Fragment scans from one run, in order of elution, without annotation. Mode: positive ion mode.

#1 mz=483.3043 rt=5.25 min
mz,intensity
483.304,100
481.335,15
481.289,16
480.822,5
480.781,6
480.358,5
465.301,5
224.092,16
215.180,7
203.182,8
187.028,5
185.132,6
175.145,8
163.147,5
161.135,6
97.066,5
93.069,5

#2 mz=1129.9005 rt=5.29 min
mz,intensity
361.302,3
360.299,28
359.296,100
342.288,4
341.285,14
323.274,5
263.202,3
249.186,3
245.227,2
223.170,3
209.155,3
195.139,3
191.180,2
177.165,3
169.123,2
163.149,3
149.133,3

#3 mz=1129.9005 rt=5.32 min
mz,intensity
361.302,3
360.299,28
359.295,100
342.288,4
341.285,15
323.274,5
263.202,3
249.186,3
245.227,3
223.170,3
209.154,3
195.139,4
191.180,2
177.164,3
169.123,3
163.149,3
149.133,3

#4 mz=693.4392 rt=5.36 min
mz,intensity
693.439,100
691.544,9
691.436,3
691.396,2
690.527,11
690.424,2
635.440,3
522.523,3
520.511,3
392.280,3
367.160,2
317.145,2
299.146,3
151.040,3
96.047,2

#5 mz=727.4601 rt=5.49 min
mz,intensity
727.461,100
541.228,1
151.043,1

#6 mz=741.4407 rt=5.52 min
mz,intensity
741.440,100
738.463,3
738.390,3
710.452,2
657.342,3
525.199,2
457.163,2
443.348,4
375.243,2
325.242,2
323.256,4
271.201,2
95.085,2

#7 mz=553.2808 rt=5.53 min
mz,intensity
553.282,59
551.631,15
551.355,100
551.259,6
550.626,25
548.256,3
537.288,2
536.269,2
535.273,4
526.286,3
525.287,7
510.263,3
509.260,5
481.264,2
465.239,2
413.376,2
83.086,3

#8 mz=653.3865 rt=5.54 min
mz,intensity
653.389,45
651.457,2
650.457,2
637.443,2
632.446,3
630.433,3
615.438,4
614.434,10
375.206,2
373.198,7
357.194,10
356.197,14
355.193,85
354.196,5
353.195,7
340.190,3
339.183,22
338.186,16
337.183,100
336.179,8
335.181,7
332.180,5
299.115,15
289.095,3
285.101,3
271.085,12
255.090,2
241.072,3
215.058,5
213.042,2
203.023,4
199.026,6
199.003,2
189.005,3
185.011,7
170.996,3

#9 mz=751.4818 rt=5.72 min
mz,intensity
751.483,100
686.420,3
685.398,2
421.235,2
377.214,2

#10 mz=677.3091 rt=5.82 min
mz,intensity
677.311,75
675.505,4
620.435,3
619.430,3
500.285,3
484.099,3
371.357,6
352.159,24
351.158,100
350.147,19
349.141,52
321.239,5
306.081,3
305.087,5
304.079,8
299.261,4
287.069,4
286.074,4
281.253,3
270.069,5
269.060,3
268.058,6
222.041,4
221.040,13
220.037,20
213.089,17
160.046,11
159.042,35
152.073,6
151.076,6
115.966,3

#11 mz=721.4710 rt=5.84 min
mz,intensity
721.470,100
719.470,1
663.458,2
379.267,1
358.282,1
343.227,1
121.101,1

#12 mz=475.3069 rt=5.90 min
mz,intensity
475.306,100
473.349,9
473.272,6
472.760,3
472.354,6
451.893,3
363.171,5
308.115,4
307.106,4
306.284,7
264.234,3
251.047,5
165.090,6
161.133,5
107.086,4
89.060,4

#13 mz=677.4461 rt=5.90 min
mz,intensity
677.445,100
675.471,1
674.426,2
620.432,2
619.441,2
429.191,3
413.181,2
409.188,2
370.357,2
369.352,2
355.266,3
351.157,7
349.141,2
268.057,2
222.040,2
221.039,3
220.038,8
188.091,1

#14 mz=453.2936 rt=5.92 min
mz,intensity
453.295,100
437.320,25
437.244,9
436.320,87
418.307,9
409.359,9
394.311,9
390.321,9
215.178,8
203.141,11
201.129,9
192.112,14
191.107,10
156.077,9
137.058,10
135.115,10
89.061,13

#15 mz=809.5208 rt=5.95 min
mz,intensity
809.523,100
807.551,1
807.508,1
806.430,1
751.508,1
552.537,1
333.134,1

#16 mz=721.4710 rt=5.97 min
mz,intensity
721.470,100
718.512,1
664.474,1
663.470,2
539.268,1

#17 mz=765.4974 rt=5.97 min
mz,intensity
765.497,100
763.436,1
707.494,2
583.304,1
464.279,1

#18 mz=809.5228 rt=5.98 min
mz,intensity
809.522,100
807.575,2
743.456,3
552.533,3

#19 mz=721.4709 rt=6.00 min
mz,intensity
721.471,100
706.426,1
664.719,1
664.471,1
663.461,2
461.222,1
317.202,1

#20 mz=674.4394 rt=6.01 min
mz,intensity
674.437,5
639.420,2
638.426,4
620.411,3
619.439,4
591.398,4
590.394,8
304.078,6
286.070,8
268.059,25
250.049,7
221.041,9
220.038,100
188.091,7
152.071,7
142.027,3
134.061,4
133.085,3
122.061,4
103.040,2

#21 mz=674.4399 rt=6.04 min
mz,intensity
674.445,4
639.427,3
638.412,4
620.407,3
591.404,5
590.398,9
317.207,2
304.080,5
286.070,13
269.063,2
268.059,19
250.049,12
221.041,6
220.038,100
188.093,8
170.081,2
152.071,5
142.027,4
134.058,3
122.060,8

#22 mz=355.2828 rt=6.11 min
mz,intensity
355.282,100
317.175,2
245.229,1
230.141,2
183.115,1
181.122,1
174.113,2
173.108,3
172.086,1
161.131,2
160.100,3
159.121,1
145.100,2
135.116,4
133.102,2
131.086,1
130.998,2
123.080,2
122.102,1
121.099,2
117.071,1
113.965,2
113.078,2
109.103,3
107.085,3
95.087,2
83.085,1
81.071,2
79.059,2
67.055,1

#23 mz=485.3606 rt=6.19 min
mz,intensity
485.359,100
483.363,7
483.317,5
482.371,10
321.277,14
217.126,6
165.092,10
163.148,5
135.117,9
95.086,4
69.073,4

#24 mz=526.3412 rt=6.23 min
mz,intensity
526.340,100
523.832,7
523.613,6
523.319,7
199.094,4
165.089,4
142.939,6
142.029,36

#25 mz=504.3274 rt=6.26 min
mz,intensity
504.324,100
501.392,8
501.346,5
357.278,5
275.207,5
161.133,5
133.088,6
121.101,9

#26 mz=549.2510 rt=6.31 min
mz,intensity
549.249,100
547.300,2
546.293,2
532.386,3
532.293,2
532.244,2
531.366,3
531.290,2
531.232,2
530.368,6
523.268,2
522.258,14
521.254,32
520.242,2
516.286,2
515.277,2
513.284,2
501.333,3
497.259,2
495.261,2
494.268,2
493.258,7
463.203,2
462.200,3
461.193,4
457.295,2
447.215,3
439.350,2
434.206,3
433.194,3
422.242,2
421.238,3
420.222,2
205.194,2
159.120,2
89.060,2

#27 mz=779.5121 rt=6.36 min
mz,intensity
779.512,100
777.483,2
369.355,3
323.250,4
187.110,2

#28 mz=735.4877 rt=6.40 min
mz,intensity
735.484,100
732.423,4
613.206,4

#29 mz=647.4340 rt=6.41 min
mz,intensity
647.435,100
645.447,2
645.408,1
644.421,1
644.012,1
590.438,1
589.429,4
451.216,2
387.207,1
317.063,1
313.277,1
243.028,1
233.157,1
229.195,1
207.006,3
181.123,1
173.020,2
98.984,1

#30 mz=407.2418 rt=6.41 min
mz,intensity
407.240,100
351.178,8
317.200,19
299.193,16
281.180,11
203.179,3
191.105,6
177.089,3
155.113,5
151.076,31
149.132,4
147.119,3
135.116,6
133.102,6
121.100,3
107.085,4

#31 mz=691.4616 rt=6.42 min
mz,intensity
691.460,100
689.508,6
689.440,4
689.389,6
689.301,5
677.444,4
634.457,5
633.465,5
523.527,6
522.523,16
521.509,7
520.505,6
447.284,19
363.323,5
359.291,8
353.271,8
220.036,6
213.931,4
195.920,4
123.046,7
115.962,4

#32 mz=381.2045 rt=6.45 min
mz,intensity
317.164,49
315.156,23
313.146,47
299.151,78
297.148,44
295.136,82
293.120,37
203.021,21
201.023,27
200.998,23
199.028,53
199.002,64
195.068,22
191.003,41
189.007,84
187.007,32
186.983,21
185.011,99
184.986,98
181.053,25
176.986,34
174.991,100
173.010,74
172.992,40
170.996,76
167.036,30
160.990,20
158.996,71
157.018,32
156.981,27
153.022,24
152.994,22
145.017,21
130.997,22
126.969,39
116.973,51

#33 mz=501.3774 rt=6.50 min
mz,intensity
501.375,100
499.373,8
483.334,4
457.297,7
441.227,4
439.286,5
222.059,6
184.891,4
133.102,4
125.097,6

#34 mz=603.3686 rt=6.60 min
mz,intensity
373.275,7
357.270,4
356.267,28
355.264,100
338.256,10
337.253,33
325.209,3
319.241,9
310.263,16
309.258,60
297.222,3
259.171,3
255.175,3
245.155,10
241.196,3
233.156,3
231.101,3
227.182,3
227.144,6
215.180,10
213.164,4
209.135,3
201.165,5
199.148,5
193.123,3
185.133,3
185.097,16
173.132,3
161.133,4
147.119,5
145.102,5
135.118,4
125.097,3
121.102,3
109.102,4
107.087,3

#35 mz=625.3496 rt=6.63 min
mz,intensity
625.349,3
623.032,27
622.029,100
558.017,4
541.010,3
540.006,13
477.988,5
475.994,3
455.988,3
413.977,2
395.256,5
393.970,3

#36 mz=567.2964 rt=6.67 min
mz,intensity
567.297,100
565.437,6
537.283,5
535.273,10
510.256,5
509.257,8
467.278,5
325.206,4
247.173,4
221.156,6
170.152,7
145.101,6

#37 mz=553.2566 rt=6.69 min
mz,intensity
553.258,100
551.629,15
551.412,2
551.262,3
550.630,34
550.400,2
550.250,1
419.187,6
223.101,1
142.028,7
123.118,2
109.101,2

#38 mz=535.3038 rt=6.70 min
mz,intensity
535.304,100
533.346,17
532.408,2
522.268,4
518.415,2
517.419,3
510.290,3
509.295,14
375.176,3
311.220,3
257.082,3
164.009,16
159.118,2
147.118,3
142.026,29
121.099,3
120.966,9
120.086,3
119.085,6
95.085,3

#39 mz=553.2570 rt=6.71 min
mz,intensity
553.257,100
551.634,44
551.264,5
550.629,99
550.246,5
419.179,5
298.348,5
240.921,4
160.077,5
142.027,15

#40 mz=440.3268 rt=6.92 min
mz,intensity
440.326,100
425.305,1
422.324,1
333.170,1
315.162,2
306.285,2
305.282,11
201.025,1
200.996,1
200.078,1
199.074,2
191.003,1
177.051,1
176.988,1
176.044,1
175.008,1
172.990,1
165.090,1
160.992,1
160.049,2
159.039,2
158.034,25
135.118,1
133.103,1
